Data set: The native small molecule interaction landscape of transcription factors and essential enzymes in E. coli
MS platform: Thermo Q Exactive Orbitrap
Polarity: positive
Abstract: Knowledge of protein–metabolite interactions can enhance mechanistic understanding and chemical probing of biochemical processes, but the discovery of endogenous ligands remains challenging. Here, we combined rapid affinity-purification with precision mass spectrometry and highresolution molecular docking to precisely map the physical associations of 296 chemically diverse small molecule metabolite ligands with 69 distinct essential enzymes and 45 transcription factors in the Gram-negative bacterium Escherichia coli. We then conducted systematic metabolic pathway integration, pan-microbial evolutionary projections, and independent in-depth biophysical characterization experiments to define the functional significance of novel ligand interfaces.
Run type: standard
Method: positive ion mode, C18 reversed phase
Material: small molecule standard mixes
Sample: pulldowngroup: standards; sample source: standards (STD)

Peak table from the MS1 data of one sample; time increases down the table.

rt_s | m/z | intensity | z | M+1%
284 | 291.195 | 4.7e4 | - | -
284 | 331.263 | 4.6e4 | - | -
284 | 201.164 | 4.2e4 | - | -
284 | 369.172 | 4.1e4 | - | -
284 | 263.094 | 4.0e4 | - | -
284 | 335.240 | 3.6e4 | - | -
284 | 282.222 | 3.5e4 | - | -
284 | 287.164 | 3.1e4 | - | -
284 | 349.237 | 2.9e4 | - | -
284 | 165.127 | 2.9e4 | - | -
284 | 276.842 | 2.8e4 | - | -
285 | 297.221 | 2.2e5 | - | -
285 | 353.209 | 1.0e5 | - | -
285 | 199.148 | 1.0e5 | - | -
285 | 291.230 | 9.4e4 | - | -
285 | 251.201 | 8.2e4 | - | -
285 | 225.164 | 7.6e4 | - | -
285 | 239.179 | 7.1e4 | - | -
285 | 277.110 | 6.9e4 | - | -
285 | 185.132 | 6.5e4 | - | -
285 | 331.227 | 6.1e4 | - | -
285 | 313.216 | 5.7e4 | - | -
285 | 225.185 | 5.6e4 | - | -
285 | 161.132 | 5.5e4 | - | -
285 | 279.210 | 5.0e4 | - | -
285 | 361.200 | 4.4e4 | - | -
285 | 175.148 | 4.4e4 | - | -
285 | 308.900 | 4.2e4 | - | -
285 | 175.112 | 4.2e4 | - | -
285 | 173.132 | 4.1e4 | - | -
285 | 346.120 | 4.0e4 | - | -
285 | 233.190 | 3.7e4 | - | -
285 | 660.308 | 3.5e4 | - | -
285 | 313.253 | 3.4e4 | - | -
286 | 186.222 | 2.6e5 | 1 | 13
286 | 269.247 | 2.4e5 | - | -
286 | 214.253 | 1.1e5 | - | -
286 | 207.175 | 7.1e4 | - | -
286 | 367.264 | 5.6e4 | - | -
286 | 296.899 | 5.3e4 | - | -
286 | 552.286 | 5.2e4 | - | -
286 | 177.091 | 3.5e4 | - | -
286 | 365.231 | 3.4e4 | - | -
287 | 221.154 | 1.0e5 | - | -
287 | 241.706 | 7.6e4 | - | -
287 | 267.172 | 7.3e4 | - | -
287 | 223.097 | 6.2e4 | - | -
287 | 295.929 | 5.8e4 | - | -
287 | 224.107 | 5.6e4 | - | -
287 | 213.233 | 4.5e4 | - | -
287 | 208.883 | 3.2e4 | - | -
287 | 375.216 | 2.7e4 | - | -
289 | 200.237 | 1.3e5 | - | -
289 | 230.118 | 8.7e4 | - | -
289 | 450.239 | 6.6e4 | - | -
289 | 247.169 | 5.9e4 | - | -
289 | 310.200 | 5.8e4 | - | -
289 | 261.221 | 4.5e4 | - | -
290 | 200.201 | 2.7e5 | - | -
290 | 226.952 | 1.8e5 | - | -
290 | 353.046 | 1.7e5 | - | -
290 | 335.125 | 1.6e5 | - | -
290 | 313.143 | 1.3e5 | - | -
290 | 328.871 | 4.4e4 | - | -
290 | 323.240 | 3.8e4 | - | -
290 | 225.112 | 3.0e4 | - | -
290 | 243.138 | 2.3e4 | - | -
291 | 312.080 | 2.2e5 | - | -
291 | 191.086 | 2.1e5 | - | -
291 | 150.027 | 1.7e5 | - | -
291 | 377.089 | 6.5e4 | - | -
291 | 420.087 | 6.0e4 | - | -
291 | 275.237 | 5.9e4 | - | -
291 | 369.055 | 4.9e4 | - | -
291 | 324.217 | 4.2e4 | - | -
291 | 285.168 | 3.5e4 | - | -
291 | 259.191 | 3.5e4 | - | -
291 | 153.128 | 3.4e4 | - | -
291 | 393.262 | 3.3e4 | - | -
291 | 191.000 | 2.7e4 | - | -
291 | 373.202 | 2.7e4 | - | -
291 | 178.123 | 2.2e4 | - | -
292 | 413.198 | 3.1e5 | 1 | 24
292 | 163.039 | 2.3e5 | - | -
292 | 305.247 | 2.0e5 | - | -
292 | 181.050 | 1.3e5 | - | -
292 | 315.196 | 1.1e5 | - | -
292 | 460.285 | 9.4e4 | 1 | 43
292 | 383.205 | 8.0e4 | - | -
292 | 272.855 | 6.8e4 | - | -
292 | 363.112 | 5.9e4 | - | -
292 | 239.095 | 4.5e4 | - | -
292 | 351.090 | 2.8e4 | - | -
292 | 303.232 | 2.6e4 | - | -
293 | 271.227 | 2.3e5 | 1 | 20
293 | 296.259 | 1.7e5 | - | -
293 | 233.154 | 1.4e5 | - | -
293 | 222.113 | 7.5e4 | - | -
293 | 444.148 | 7.3e4 | - | -
293 | 361.092 | 3.4e4 | - | -
